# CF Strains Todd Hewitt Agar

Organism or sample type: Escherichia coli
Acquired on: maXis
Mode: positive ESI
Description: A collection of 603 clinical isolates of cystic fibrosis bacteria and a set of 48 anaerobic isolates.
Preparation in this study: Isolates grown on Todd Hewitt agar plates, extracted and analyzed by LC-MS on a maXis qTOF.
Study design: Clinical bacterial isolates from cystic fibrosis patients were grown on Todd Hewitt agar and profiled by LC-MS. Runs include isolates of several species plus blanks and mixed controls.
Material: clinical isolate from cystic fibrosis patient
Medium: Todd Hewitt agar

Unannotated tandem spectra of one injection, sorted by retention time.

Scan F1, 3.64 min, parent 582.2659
peak 534.2255 13
peak 473.2111 8
peak 466.2494 8
peak 461.7092 9
peak 410.1549 8
peak 385.2374 10
peak 337.1159 9
peak 311.2159 10
peak 251.1091 8
peak 245.1152 19
peak 244.1268 23
peak 243.1342 11
peak 231.1164 14
peak 230.1555 11
peak 230.1138 100
peak 229.1517 11
peak 217.0855 11
peak 215.1395 11
peak 213.0853 18
peak 200.1360 11
peak 197.1316 20
peak 185.0907 7
peak 173.0933 7
peak 171.1190 9
peak 169.1325 12
peak 155.0748 8
peak 129.1033 10
peak 116.0707 17

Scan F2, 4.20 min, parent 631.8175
peak 629.3643 9
peak 610.3457 8
peak 609.3323 10
peak 595.3109 6
peak 581.3406 7
peak 507.2557 6
peak 453.2357 6
peak 425.2634 6
peak 399.2047 6
peak 366.2166 6
peak 365.2183 12
peak 344.1764 6
peak 337.2202 12
peak 328.2272 8
peak 318.1386 6
peak 296.1909 6
peak 277.1530 5
peak 245.1221 13
peak 244.1295 16
peak 230.1136 100
peak 229.1541 9
peak 226.1136 6
peak 221.1632 6
peak 214.1229 11
peak 213.1234 38
peak 197.1246 5
peak 183.1510 7
peak 116.0721 8

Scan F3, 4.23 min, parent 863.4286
peak 863.4298 100
peak 789.3900 17
peak 661.6904 21
peak 641.3227 24
peak 638.3602 15
peak 624.2565 16
peak 594.3238 18
peak 548.2686 37
peak 544.2666 21
peak 543.2588 14
peak 497.2960 16
peak 474.2434 20
peak 473.2322 23
peak 445.2543 14
peak 428.2097 17
peak 326.1693 32
peak 316.1653 22
peak 315.1711 16
peak 300.1921 23
peak 261.1436 15
peak 251.1034 15
peak 230.1129 59
peak 229.1483 14
peak 227.1060 26
peak 217.1268 17
peak 217.0781 19
peak 215.1428 14
peak 130.0701 17

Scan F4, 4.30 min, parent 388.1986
peak 376.0791 26
peak 375.6620 31
peak 369.1711 31
peak 368.6713 91
peak 361.6618 69
peak 360.1584 33
peak 359.6668 47
peak 359.1727 30
peak 347.6646 26
peak 346.6776 44
peak 320.1457 45
peak 318.1089 29
peak 311.1406 33
peak 306.1522 36
peak 297.1404 63
peak 257.1368 26
peak 229.0921 28
peak 217.1335 27
peak 171.1491 100
peak 149.0219 38
peak 98.0593 24

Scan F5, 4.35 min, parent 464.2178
peak 464.2129 61
peak 433.2127 9
peak 426.1745 9
peak 415.1783 9
peak 414.6819 21
peak 412.1701 9
peak 408.6722 22
peak 408.1761 60
peak 407.6743 100
peak 391.3642 11
peak 378.1843 10
peak 369.1046 9
peak 359.1440 11
peak 358.1453 14
peak 344.1357 9
peak 338.6927 9
peak 333.1510 9
peak 285.1647 10
peak 229.1514 12
peak 199.1171 10
peak 197.1667 10
peak 195.0177 11
peak 186.0644 9
peak 183.1124 9
peak 173.0853 17
peak 129.1128 11
peak 116.0725 11
peak 107.0502 9

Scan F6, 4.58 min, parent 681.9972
peak 655.3156 9
peak 654.3040 12
peak 653.3059 28
peak 638.3077 8
peak 635.2933 11
peak 624.3232 12
peak 522.2219 7
peak 516.7731 8
peak 496.2681 13
peak 471.2180 7
peak 459.2279 9
peak 454.2112 9
peak 453.2086 20
peak 432.1384 7
peak 425.2242 7
peak 422.2039 7
peak 361.1651 25
peak 360.1610 100
peak 340.1318 13
peak 339.2094 7
peak 326.1816 7
peak 296.1758 11
peak 264.1236 10
peak 263.1161 41
peak 230.0941 14
peak 229.1603 8
peak 229.1329 13
peak 217.0842 8

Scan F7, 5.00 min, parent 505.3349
peak 505.3322 100
peak 494.7015 7
peak 387.1948 8
peak 350.1773 9
peak 341.2437 7
peak 335.0186 7
peak 318.8982 7
peak 316.2201 6
peak 313.9934 7
peak 299.1390 7
peak 287.1386 9
peak 252.0051 8
peak 239.1772 7
peak 233.1954 10
peak 227.1036 7
peak 226.1580 7
peak 216.9765 6
peak 187.1098 8
peak 183.1536 9
peak 182.0970 10
peak 178.1113 7
peak 155.0143 8
peak 152.0168 9
peak 149.0558 8
peak 141.1070 6
peak 131.0016 9
peak 129.0947 6
peak 110.0731 15

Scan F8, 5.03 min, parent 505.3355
peak 505.3352 100
peak 482.0199 10
peak 437.7478 9
peak 417.7064 9
peak 415.2843 15
peak 409.2943 9
peak 376.2162 11
peak 362.9932 9
peak 337.2096 10
peak 320.9896 9
peak 316.9458 11
peak 288.1135 10
peak 268.9663 12
peak 262.0894 9
peak 255.0824 10
peak 233.1109 11
peak 226.1524 9
peak 224.0616 12
peak 202.1218 12
peak 188.0768 11
peak 176.1564 11
peak 173.0150 9
peak 162.0500 11
peak 159.0326 9
peak 149.0148 9
peak 123.1147 11
peak 119.1353 9
peak 84.0799 11

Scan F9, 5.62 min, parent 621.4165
peak 621.4168 100
peak 603.0381 11
peak 564.2719 10
peak 545.0445 9
peak 532.1179 9
peak 502.0288 10
peak 484.7729 10
peak 483.0455 12
peak 471.0236 10
peak 466.8131 12
peak 422.9185 10
peak 396.9569 10
peak 389.8793 12
peak 379.0048 10
peak 352.0512 10
peak 341.1963 10
peak 299.0121 10
peak 291.9999 9
peak 286.9738 12
peak 272.9483 11
peak 251.9959 10
peak 215.1504 11
peak 212.9778 11
peak 202.9760 12
peak 172.1138 9
peak 151.0208 11
peak 127.0162 10
peak 87.0476 14

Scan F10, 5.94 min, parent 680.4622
peak 680.4657 100
peak 677.4472 18
peak 629.3141 20
peak 623.8702 17
peak 618.3367 22
peak 584.8857 20
peak 569.6782 28
peak 568.1988 22
peak 554.9332 25
peak 538.7885 20
peak 535.9175 20
peak 514.9663 20
peak 496.2601 16
peak 490.8720 22
peak 488.8921 23
peak 487.0740 17
peak 451.8343 24
peak 437.1906 38
peak 395.7067 20
peak 386.9570 22
peak 376.0273 20
peak 341.1049 21
peak 341.0315 17
peak 320.8721 24
peak 175.0895 19
peak 166.9812 16
peak 151.0031 27
peak 140.0678 19

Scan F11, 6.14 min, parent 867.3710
peak 807.1622 3
peak 727.0298 2
peak 597.8247 2
peak 455.1658 20
peak 454.1689 28
peak 453.2548 2
peak 453.1667 100
peak 453.1032 3
peak 452.2512 3
peak 452.0399 2
peak 449.3305 2
peak 437.1936 2
peak 431.3026 3
peak 365.7127 2
peak 362.1479 2
peak 344.0694 2
peak 339.0837 2
peak 335.1964 2
peak 335.0290 2
peak 301.0016 2
peak 248.7805 3
peak 191.0485 2
peak 179.9917 2
peak 135.0780 2
peak 119.0850 3

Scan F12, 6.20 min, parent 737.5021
peak 737.5043 100
peak 697.2517 7
peak 669.0192 6
peak 661.0168 10
peak 643.0325 7
peak 623.6420 6
peak 613.6393 6
peak 585.0637 6
peak 569.8444 6
peak 561.9376 7
peak 512.8933 6
peak 460.7005 6
peak 456.1632 6
peak 453.1664 13
peak 438.1971 10
peak 437.1970 15
peak 376.9762 6
peak 376.9144 8
peak 323.3089 6
peak 290.1485 9
peak 278.0630 6
peak 229.1549 7
peak 224.8837 6
peak 224.1569 6
peak 161.0091 6
peak 149.0100 6
peak 145.0329 8
peak 136.0133 6

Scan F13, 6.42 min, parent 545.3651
peak 545.3635 100
peak 473.3680 21
peak 464.1704 15
peak 429.4100 20
peak 420.9659 14
peak 419.1895 14
peak 413.0056 23
peak 408.0313 17
peak 387.2062 14
peak 371.1695 15
peak 357.1473 17
peak 343.8078 15
peak 337.9867 24
peak 325.8221 15
peak 318.8731 15
peak 305.2485 18
peak 300.8810 16
peak 298.8363 14
peak 293.1249 15
peak 285.9169 17
peak 246.9716 16
peak 237.7833 21
peak 232.8463 20
peak 218.9515 18
peak 208.0741 23
peak 190.8426 14
peak 173.0982 15
peak 166.9807 20

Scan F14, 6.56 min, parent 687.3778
peak 626.8177 6
peak 596.3314 11
peak 595.3181 9
peak 573.0468 6
peak 549.4882 8
peak 526.1596 7
peak 510.2490 6
peak 428.1183 6
peak 419.6707 5
peak 414.2921 6
peak 412.1959 9
peak 410.1905 34
peak 409.1911 100
peak 408.1337 6
peak 363.1596 6
peak 354.1694 7
peak 353.1627 13
peak 349.6831 6
peak 340.3450 6
peak 339.6779 5
peak 336.1607 6
peak 335.1521 24
peak 317.1416 9
peak 307.7025 6
peak 296.2206 7
peak 232.1375 6
peak 181.0926 6
peak 83.0875 7

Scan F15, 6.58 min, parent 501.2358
peak 460.0767 10
peak 434.9231 11
peak 415.1578 10
peak 410.1991 17
peak 409.2571 12
peak 409.1841 45
peak 380.1663 10
peak 371.0854 12
peak 365.1279 9
peak 360.1008 11
peak 359.2073 9
peak 357.1815 14
peak 355.1693 13
peak 353.1602 22
peak 338.1586 11
peak 336.2021 9
peak 336.1657 10
peak 335.6628 13
peak 335.1527 100
peak 335.0549 12
peak 323.1544 11
peak 317.1397 25
peak 316.9451 13
peak 313.9193 12
peak 302.9018 15
peak 134.0172 14
peak 131.0262 17
peak 123.0859 13

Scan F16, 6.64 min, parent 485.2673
peak 483.5261 13
peak 461.1925 16
peak 451.0058 11
peak 448.9269 11
peak 446.2340 17
peak 445.2325 100
peak 428.2250 12
peak 427.2311 25
peak 419.1721 14
peak 398.6895 17
peak 379.8062 13
peak 371.0742 12
peak 357.1571 11
peak 349.1626 11
peak 332.9479 11
peak 327.2019 11
peak 325.2683 37
peak 319.1007 14
peak 294.1199 11
peak 283.1609 11
peak 256.8439 12
peak 186.1269 16
peak 182.9861 13
peak 166.1574 13
peak 145.9943 12
peak 133.0686 11
peak 120.9699 14
peak 86.0932 12

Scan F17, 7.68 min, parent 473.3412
peak 473.3461 100
peak 471.3186 8
peak 471.2775 6
peak 451.4279 5
peak 450.3937 5
peak 449.2174 5
peak 439.3789 6
peak 422.2725 5
peak 414.2633 7
peak 412.2185 10
peak 411.2262 8
peak 385.1791 7
peak 383.2892 10
peak 364.1714 6
peak 345.2361 8
peak 344.0146 7
peak 341.1226 6
peak 327.1874 7
peak 315.8102 6
peak 291.1952 6
peak 257.1275 9
peak 239.0881 6
peak 225.1516 7
peak 219.1018 7
peak 187.0637 10
peak 173.1323 7
peak 161.0139 11
peak 128.9525 11

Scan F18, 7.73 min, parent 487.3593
peak 487.3614 100
peak 447.3063 12
peak 442.1791 9
peak 419.1570 10
peak 385.2608 12
peak 375.1833 11
peak 364.2926 10
peak 331.9001 7
peak 323.2830 9
peak 316.1952 16
peak 313.1730 14
peak 312.1747 15
peak 291.1410 20
peak 273.1254 11
peak 254.8881 16
peak 233.0739 8
peak 231.0631 12
peak 214.8266 8
peak 177.0859 14
peak 171.9676 9
peak 165.8934 20
peak 159.0121 8
peak 131.0877 9
peak 124.1114 18
peak 96.9240 19

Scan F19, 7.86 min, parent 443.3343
peak 443.3323 100
peak 441.4065 5
peak 441.3773 5
peak 381.3807 4
peak 368.9748 5
peak 364.1488 4
peak 358.1459 4
peak 324.9619 5
peak 323.2583 5
peak 318.9303 5
peak 313.2123 4
peak 309.2001 5
peak 304.1558 4
peak 264.0364 5
peak 260.2321 5
peak 260.1327 5
peak 257.0383 4
peak 220.9596 5
peak 220.1713 5
peak 197.0859 4
peak 196.1019 6
peak 192.1358 4
peak 182.1239 4
peak 147.0193 4
peak 136.9443 5
peak 136.1197 7
peak 123.0772 4
peak 122.0626 7

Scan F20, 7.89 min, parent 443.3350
peak 443.3348 100
peak 441.1604 7
peak 403.2316 10
peak 399.2337 9
peak 399.1622 8
peak 384.9688 8
peak 377.2615 8
peak 360.1767 6
peak 359.2191 8
peak 354.1619 7
peak 341.3212 6
peak 298.0813 10
peak 285.2556 9
peak 284.0817 9
peak 280.1584 7
peak 271.1057 8
peak 251.1635 11
peak 245.0950 9
peak 233.1198 10
peak 223.1429 8
peak 222.8256 6
peak 212.0563 13
peak 194.1222 7
peak 183.0588 8
peak 178.8790 7
peak 177.0889 7
peak 112.0467 6
peak 97.9110 9

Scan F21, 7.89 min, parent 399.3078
peak 399.3109 100
peak 397.2317 9
peak 389.9068 10
peak 381.3033 8
peak 369.2146 3
peak 344.2325 9
peak 315.1855 10
peak 311.8240 10
peak 296.2787 12
peak 295.0926 7
peak 290.0093 9
peak 287.0446 6
peak 281.1208 11
peak 281.0208 12
peak 273.1685 10
peak 269.1356 8
peak 201.1308 10
peak 201.0125 10
peak 188.9746 15
peak 178.9801 8
peak 171.0696 10
peak 167.0222 12
peak 151.1090 11
peak 130.1541 5
peak 109.0993 12
peak 102.0573 14

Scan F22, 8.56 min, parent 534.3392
peak 534.3373 100
peak 532.3876 10
peak 478.2898 8
peak 475.3250 10
peak 469.1088 12
peak 463.2329 12
peak 461.3607 9
peak 458.4022 11
peak 424.2126 11
peak 423.2186 10
peak 422.2115 43
peak 421.0189 9
peak 420.2361 11
peak 389.2979 8
peak 383.1837 9
peak 363.1732 21
peak 329.1281 11
peak 314.2997 9
peak 308.1554 10
peak 307.1129 8
peak 299.2969 9
peak 231.0993 12
peak 230.1544 9
peak 223.1068 9
peak 222.1121 13
peak 203.1201 9
peak 147.1131 10
peak 121.0652 10

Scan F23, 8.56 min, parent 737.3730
peak 737.3735 17
peak 735.4679 13
peak 735.4159 10
peak 680.4206 58
peak 679.5043 11
peak 679.4210 100
peak 650.2946 14
peak 539.3316 13
peak 479.2401 10
peak 479.1727 12
peak 473.8309 12
peak 466.3572 11
peak 465.3532 10
peak 413.2560 10
peak 382.9619 11
peak 378.3156 14
peak 361.1425 10
peak 360.1647 12
peak 357.1567 11
peak 345.1619 13
peak 285.2652 11
peak 243.9472 11
peak 184.8893 10
peak 184.0732 25
peak 175.0942 12
peak 164.9192 13
peak 120.9646 13
peak 73.9832 16

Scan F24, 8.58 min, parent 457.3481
peak 457.3466 100
peak 454.8716 10
peak 440.0366 7
peak 438.3244 9
peak 371.1767 10
peak 360.4285 11
peak 358.8037 7
peak 333.3281 10
peak 325.8038 17
peak 321.2271 10
peak 294.8834 11
peak 289.1019 10
peak 256.1493 8
peak 239.2475 10
peak 233.0797 8
peak 210.0053 6
peak 197.1524 7
peak 186.8513 7
peak 179.1418 6
peak 178.9423 6
peak 176.0610 11
peak 141.0949 10
peak 127.0764 8
peak 115.0415 8

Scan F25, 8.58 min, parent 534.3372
peak 534.3396 100
peak 531.3779 10
peak 497.2666 12
peak 487.3184 9
peak 479.2703 9
peak 448.3700 18
peak 422.2166 37
peak 420.2438 11
peak 420.1746 9
peak 384.7414 11
peak 381.3100 9
peak 364.1859 12
peak 363.1671 13
peak 336.3619 13
peak 335.2035 11
peak 314.1689 10
peak 307.1067 18
peak 278.1714 13
peak 261.2234 11
peak 237.1428 12
peak 223.0888 13
peak 222.1160 11
peak 218.0081 12
peak 216.1716 10
peak 214.0752 12
peak 196.0514 9
peak 115.0159 10
peak 109.0990 14

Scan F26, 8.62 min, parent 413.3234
peak 413.3220 100
peak 410.4689 7
peak 391.2935 7
peak 387.2302 9
peak 382.9352 5
peak 371.1508 8
peak 368.2573 5
peak 368.2191 8
peak 364.0312 5
peak 327.0796 6
peak 323.2512 10
peak 283.2646 8
peak 242.2462 5
peak 221.0837 8
peak 217.0850 5
peak 216.1897 9
peak 214.1863 7
peak 213.9216 8
peak 181.0979 11
peak 177.0332 7
peak 175.0366 6
peak 172.0668 12
peak 171.0643 10
peak 153.0524 14
peak 137.0607 10
peak 102.0954 10
peak 102.0520 12
peak 84.0433 9

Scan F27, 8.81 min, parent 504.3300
peak 504.3297 100
peak 502.3326 10
peak 466.1609 9
peak 445.3121 27
peak 444.3089 28
peak 399.2299 9
peak 392.2012 25
peak 388.2798 9
peak 333.1830 9
peak 332.1816 18
peak 318.2104 9
peak 305.1652 9
peak 269.0347 8
peak 268.1160 10
peak 254.1419 33
peak 253.1271 9
peak 236.1283 29
peak 218.1132 21
peak 208.1310 27
peak 206.1178 9
peak 190.1279 12
peak 190.0832 8
peak 186.9063 9
peak 181.1214 19
peak 165.0754 9
peak 163.1129 15
peak 134.9996 10
peak 121.0261 9

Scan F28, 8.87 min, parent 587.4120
peak 587.4080 100
peak 585.4345 12
peak 585.3921 19
peak 584.3745 14
peak 580.9914 16
peak 533.3189 12
peak 530.3412 19
peak 479.2118 12
peak 476.2395 13
peak 470.3424 24
peak 425.2962 18
peak 421.2574 22
peak 417.2826 16
peak 368.2071 12
peak 314.2150 13
peak 285.2628 16
peak 280.1508 21
peak 278.1417 13
peak 253.1422 12
peak 247.1374 16
peak 224.0044 13
peak 207.1545 17
peak 190.1703 14
peak 176.0630 18
peak 164.9422 16
peak 153.0502 15
peak 131.0853 17
peak 91.9651 15

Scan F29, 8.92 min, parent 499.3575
peak 499.3589 100
peak 457.2788 9
peak 387.2324 9
peak 359.2265 7
peak 347.2041 9
peak 336.2246 10
peak 335.2179 30
peak 330.1587 15
peak 290.6799 9
peak 287.2769 7
peak 282.1983 10
peak 268.2980 8
peak 252.1189 12
peak 241.0071 9
peak 223.0983 7
peak 213.2418 10
peak 211.0962 9
peak 208.1317 9
peak 206.1271 11
peak 200.8658 11
peak 185.8910 8
peak 184.8880 9
peak 173.0827 8
peak 163.0713 9
peak 162.0473 7
peak 157.0904 11
peak 156.9908 12
peak 149.0972 8

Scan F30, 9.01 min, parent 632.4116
peak 632.4092 100
peak 630.3948 28
peak 629.4201 19
peak 591.3579 12
peak 575.3671 11
peak 572.3965 32
peak 564.0201 11
peak 521.2795 11
peak 520.2866 21
peak 520.1516 10
peak 519.3132 11
peak 475.2854 10
peak 463.2314 23
peak 460.2733 22
peak 459.2831 11
peak 457.2659 10
peak 430.2997 9
peak 408.1591 11
peak 348.1393 11
peak 326.9745 10
peak 319.9279 10
peak 313.9470 11
peak 313.2007 10
peak 310.1509 10
peak 308.1483 11
peak 301.1635 11
peak 290.1385 17
peak 280.1542 11

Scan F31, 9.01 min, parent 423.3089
peak 349.2137 10
peak 330.2719 11
peak 303.2024 13
peak 283.2639 10
peak 265.1772 11
peak 255.0813 11
peak 238.1197 29
peak 237.1104 40
peak 210.1188 24
peak 209.1448 15
peak 209.1172 100
peak 202.0532 13
peak 191.1150 29
peak 181.1241 11
peak 181.0492 11
peak 166.1185 11
peak 154.0502 12
peak 153.0549 13
peak 150.0912 15
peak 134.8467 13
peak 134.0975 15
peak 132.0885 12
peak 125.0562 11
peak 125.0275 11
peak 123.1188 11
peak 111.0386 23
peak 85.1035 13
peak 84.0814 15

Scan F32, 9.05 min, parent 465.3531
peak 465.3569 100
peak 462.3689 11
peak 449.2590 10
peak 436.3584 13
peak 431.4267 13
peak 405.2932 18
peak 403.2906 11
peak 391.2418 11
peak 370.2240 12
peak 355.0821 11
peak 353.2216 28
peak 352.1998 11
peak 325.1406 10
peak 267.2566 12
peak 267.1169 15
peak 250.1547 14
peak 250.1338 19
peak 237.1124 14
peak 235.0936 13
peak 232.1335 13
peak 219.1133 11
peak 191.1072 23
peak 163.1243 12
peak 161.9914 12
peak 134.0862 15
peak 133.1028 18
peak 121.1067 20
peak 115.9646 11

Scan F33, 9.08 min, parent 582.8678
peak 582.8653 100
peak 522.3945 43
peak 522.0483 35
peak 436.7691 35
peak 414.2480 39
peak 409.2607 76
peak 399.1291 37
peak 363.2903 37
peak 353.2093 40
peak 339.2190 37
peak 336.2160 38
peak 327.2177 41
peak 321.2234 48
peak 319.2052 73
peak 311.1670 35
peak 308.1620 38
peak 302.2131 43
peak 299.1453 35
peak 283.2672 42
peak 281.1295 39
peak 263.2320 36
peak 242.2776 40
peak 224.1470 46
peak 223.1422 37
peak 200.1253 44
peak 199.1756 39
peak 184.8899 41
peak 125.0608 48

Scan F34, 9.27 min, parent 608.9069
peak 607.3891 48
peak 568.3223 40
peak 516.3298 34
peak 455.8874 34
peak 449.2900 34
peak 409.2904 36
peak 381.2910 100
peak 308.1513 32
peak 291.2205 38
peak 290.1790 46
peak 288.1237 34
peak 270.9785 33
peak 262.1732 41
peak 261.1711 81
peak 260.1685 53
peak 256.1026 36
peak 247.9168 34
peak 229.1384 40
peak 215.1391 40
peak 203.1311 60
peak 201.1621 40
peak 200.9507 71
peak 200.1231 32
peak 162.9015 32
peak 157.0932 33
peak 145.0850 82
peak 88.0466 46
peak 87.0403 41

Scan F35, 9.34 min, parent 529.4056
peak 529.4075 100
peak 527.4909 9
peak 527.3813 8
peak 524.4636 10
peak 478.3115 9
peak 465.3617 8
peak 445.2777 10
peak 436.1882 8
peak 413.2884 8
peak 389.3136 8
peak 367.2466 7
peak 335.0255 9
peak 323.8622 10
peak 309.0914 15
peak 292.1999 13
peak 251.1315 7
peak 227.0885 14
peak 221.1307 10
peak 218.1580 15
peak 213.0818 12
peak 211.0574 9
peak 196.0655 10
peak 193.0459 12
peak 185.0805 32
peak 184.8974 8
peak 159.0797 9
peak 149.0605 10
peak 139.0810 13

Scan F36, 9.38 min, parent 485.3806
peak 485.3792 100
peak 483.3554 15
peak 483.2636 8
peak 482.4598 10
peak 437.0983 14
peak 432.6956 9
peak 415.3605 8
peak 401.2177 10
peak 398.2488 11
peak 361.8383 11
peak 346.0565 9
peak 330.0486 12
peak 325.1194 12
peak 322.9258 9
peak 313.2048 13
peak 299.3109 8
peak 277.7178 10
peak 277.2178 11
peak 257.1497 10
peak 256.2658 9
peak 246.0729 10
peak 237.1096 10
peak 189.0182 12
peak 179.9306 8
peak 179.0730 15
peak 164.9296 11
peak 151.1137 10
peak 123.1257 12

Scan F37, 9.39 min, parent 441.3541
peak 441.3531 100
peak 439.3747 6
peak 438.4043 8
peak 409.2331 11
peak 406.3828 7
peak 404.1818 9
peak 398.3162 7
peak 397.8839 9
peak 367.2354 6
peak 363.3372 6
peak 357.1645 10
peak 347.2928 10
peak 328.1841 7
peak 295.2220 7
peak 292.0506 8
peak 259.7736 7
peak 259.1972 10
peak 244.1806 9
peak 235.9783 11
peak 233.1590 10
peak 219.1078 12
peak 184.8921 9
peak 176.0651 9
peak 171.1371 8
peak 168.0306 7
peak 159.0072 6
peak 157.0779 7
peak 95.0465 9

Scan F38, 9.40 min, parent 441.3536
peak 441.3557 100
peak 439.4919 11
peak 438.4913 12
peak 403.2751 12
peak 400.1275 15
peak 371.1545 13
peak 341.1884 15
peak 313.7293 14
peak 304.0898 8
peak 295.8163 13
peak 286.8221 10
peak 282.3351 7
peak 271.3249 13
peak 235.2918 14
peak 226.1251 14
peak 218.0437 15
peak 187.0338 10
peak 177.1628 9
peak 176.0638 18
peak 124.8589 20
peak 117.0676 12
peak 115.0759 12
peak 113.0927 9

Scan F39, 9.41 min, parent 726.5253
peak 724.4239 4
peak 723.4240 3
peak 719.9834 3
peak 718.0058 3
peak 688.4393 6
peak 688.2314 3
peak 687.4341 12
peak 686.4384 48
peak 686.2911 3
peak 685.4365 100
peak 684.7300 3
peak 664.4462 3
peak 587.1754 3
peak 563.4550 3
peak 551.5109 3
peak 475.2822 3
peak 351.8011 2
peak 349.2517 3
peak 316.2024 3
peak 292.2137 3
peak 273.1748 3
peak 255.1517 3
peak 237.1127 3
peak 215.1459 5
peak 204.1586 3
peak 186.1217 3
peak 175.1321 2
peak 157.1024 3

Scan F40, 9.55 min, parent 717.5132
peak 715.6506 11
peak 670.4814 10
peak 639.5399 11
peak 578.5219 43
peak 577.5218 60
peak 576.5087 54
peak 575.5031 100
peak 528.3887 10
peak 463.3035 13
peak 389.2623 13
peak 388.2806 11
peak 342.7781 14
peak 336.1885 10
peak 311.2670 10
peak 302.2048 11
peak 298.1954 12
peak 284.8249 10
peak 266.2579 11
peak 257.1635 10
peak 233.2054 10
peak 233.1715 14
peak 215.1517 12
peak 186.1219 12
peak 175.1355 10
peak 173.0833 10
peak 164.0048 13
peak 157.1034 19
peak 108.0845 10

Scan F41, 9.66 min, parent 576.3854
peak 576.3860 100
peak 574.5297 18
peak 574.4205 19
peak 574.3519 18
peak 573.5358 20
peak 573.3633 28
peak 538.1985 21
peak 537.3060 63
peak 515.4180 30
peak 473.0108 17
peak 439.3842 22
peak 429.1232 19
peak 422.2369 17
peak 376.6909 18
peak 349.0112 19
peak 336.2687 20
peak 317.0982 17
peak 277.1590 21
peak 258.0726 21
peak 256.1378 20
peak 232.1318 20
peak 225.1139 19
peak 210.1129 21
peak 191.1070 23
peak 188.1000 22
peak 177.1103 35
peak 108.0886 25
peak 87.0478 18

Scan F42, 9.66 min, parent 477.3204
peak 477.3210 100
peak 475.3819 30
peak 439.3134 13
peak 438.2724 14
peak 417.2964 12
peak 367.2034 13
peak 365.1960 28
peak 359.2160 12
peak 347.1864 11
peak 311.1159 15
peak 305.1732 20
peak 251.0477 12
peak 249.1454 12
peak 245.1265 11
peak 243.1941 13
peak 242.2777 13
peak 241.1866 14
peak 219.1701 12
peak 184.1554 13
peak 182.1243 13
peak 179.1852 16
peak 153.0613 28
peak 139.0417 16
peak 135.1199 12
peak 125.0904 14
peak 125.0548 11
peak 124.0321 15
peak 98.0352 12

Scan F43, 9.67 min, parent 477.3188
peak 477.3162 100
peak 474.3293 9
peak 431.3170 8
peak 417.2910 13
peak 366.1950 12
peak 365.1915 36
peak 363.1707 13
peak 354.3301 9
peak 319.1469 8
peak 312.2990 11
peak 311.2955 14
peak 302.0688 7
peak 274.2240 8
peak 251.0453 7
peak 243.1917 11
peak 211.0557 8
peak 184.8949 9
peak 183.0560 8
peak 168.9674 10
peak 163.1398 10
peak 159.1176 9
peak 154.0580 8
peak 153.0549 40
peak 137.0118 8
peak 132.9906 8
peak 123.0596 9
peak 95.0869 9
peak 80.0622 10

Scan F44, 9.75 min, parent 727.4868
peak 727.4875 17
peak 687.4351 16
peak 686.4368 67
peak 685.4346 100
peak 667.4556 4
peak 612.4133 4
peak 591.5413 3
peak 560.3969 10
peak 556.3429 4
peak 445.3790 3
peak 388.2459 10
peak 379.2140 4
peak 366.1904 4
peak 365.2080 3
peak 361.2105 11
peak 348.1938 3
peak 346.1825 4
peak 330.1788 3
peak 324.1739 4
peak 315.2014 5
peak 306.1677 5
peak 261.1638 6
peak 260.1600 5
peak 242.1534 4
peak 228.1985 3
peak 223.0953 3
peak 205.1455 3
peak 129.0496 3

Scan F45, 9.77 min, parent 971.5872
peak 971.5885 100
peak 969.6380 19
peak 968.6388 13
peak 967.6042 15
peak 938.5929 32
peak 915.4933 18
peak 897.5089 18
peak 896.6326 11
peak 798.1921 12
peak 766.4309 25
peak 733.5602 11
peak 703.4323 18
peak 690.4431 13
peak 640.4432 14
peak 592.3365 11
peak 591.3016 12
peak 575.3452 14
peak 561.3931 11
peak 560.3815 12
peak 445.2259 11
peak 431.3448 11
peak 372.1627 12
peak 311.9363 13
peak 260.1731 16
peak 259.1678 31
peak 258.1583 11
peak 248.8532 11
peak 206.1376 15

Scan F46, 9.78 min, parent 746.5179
peak 743.5701 37
peak 701.7936 39
peak 685.4849 45
peak 663.4449 49
peak 608.3704 38
peak 607.3986 38
peak 603.5208 65
peak 591.3451 41
peak 511.3316 37
peak 505.3294 42
peak 489.3268 39
peak 417.0845 40
peak 413.2616 62
peak 380.9578 46
peak 357.1535 75
peak 355.1801 36
peak 342.1958 37
peak 247.8288 49
peak 244.1670 83
peak 217.1495 47
peak 215.1418 47
peak 198.1283 49
peak 186.1205 65
peak 177.1100 55
peak 175.1352 100
peak 157.1004 40
peak 131.0332 41
peak 117.0923 80

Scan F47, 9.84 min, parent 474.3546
peak 474.3528 100
peak 472.3385 11
peak 471.3200 13
peak 470.8756 9
peak 468.7944 7
peak 460.8911 9
peak 417.2592 7
peak 415.2791 7
peak 414.2588 6
peak 413.2651 12
peak 407.1843 8
peak 401.2612 7
peak 365.1960 6
peak 364.2290 6
peak 363.2346 13
peak 362.2291 45
peak 361.6715 9
peak 361.1887 13
peak 360.1530 7
peak 305.1269 13
peak 301.1617 7
peak 267.0714 7
peak 251.1214 6
peak 249.0629 7
peak 248.0838 10
peak 155.0661 7
peak 150.0247 13
peak 149.0242 28

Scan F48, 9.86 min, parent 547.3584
peak 545.3851 8
peak 543.3328 6
peak 504.3383 6
peak 501.3293 6
peak 458.3898 9
peak 416.8730 8
peak 415.2708 9
peak 414.2657 27
peak 413.8871 6
peak 413.3200 7
peak 413.2642 86
peak 346.1009 8
peak 312.3505 13
peak 309.1836 11
peak 307.1898 6
peak 302.1516 6
peak 301.1394 10
peak 264.1558 9
peak 255.1581 11
peak 187.1479 8
peak 158.0878 12
peak 157.0826 100
peak 156.9957 10
peak 135.1126 6
peak 133.0845 8
peak 127.0453 10
peak 101.0615 8
peak 97.0669 13

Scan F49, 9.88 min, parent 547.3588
peak 545.4592 8
peak 503.3033 9
peak 489.3486 8
peak 477.3170 9
peak 414.2711 12
peak 413.2664 78
peak 391.2817 10
peak 319.1611 8
peak 309.2456 9
peak 309.1757 10
peak 305.1863 16
peak 301.1391 39
peak 287.1354 10
peak 283.1475 8
peak 264.1495 8
peak 248.1261 9
peak 247.2344 9
peak 243.9478 10
peak 217.1641 8
peak 200.9672 8
peak 190.0144 8
peak 189.0167 9
peak 181.1674 11
peak 176.0691 13
peak 158.0915 13
peak 157.0847 100
peak 156.1393 9
peak 149.1335 8

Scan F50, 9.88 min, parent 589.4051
peak 587.6092 9
peak 587.5209 14
peak 543.3609 10
peak 426.0269 11
peak 413.2604 40
peak 378.2349 16
peak 360.2180 13
peak 323.1976 10
peak 315.1429 10
peak 313.2014 9
peak 304.1558 11
peak 286.1425 10
peak 272.1212 10
peak 263.1263 13
peak 262.0568 11
peak 258.0081 11
peak 241.1552 12
peak 229.2117 13
peak 221.1546 11
peak 200.9109 13
peak 200.1329 21
peak 199.1303 100
peak 197.1221 10
peak 188.1105 11
peak 178.1246 10
peak 177.1258 10
peak 117.1021 17
peak 106.0724 11

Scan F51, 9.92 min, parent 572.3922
peak 572.3907 100
peak 569.4333 11
peak 569.3012 11
peak 512.3707 18
peak 461.2973 21
peak 460.2651 25
peak 457.2977 7
peak 413.2697 8
peak 400.2491 13
peak 359.2272 13
peak 348.1422 8
peak 331.2859 8
peak 331.2340 7
peak 288.1212 10
peak 267.1482 9
peak 266.1402 18
peak 248.1291 40
peak 248.0912 7
peak 247.1048 19
peak 230.1168 7
peak 221.1173 11
peak 211.1544 8
peak 202.1199 11
peak 177.1262 6
peak 177.0880 17
peak 175.1264 7
peak 142.0180 6
peak 135.0830 7
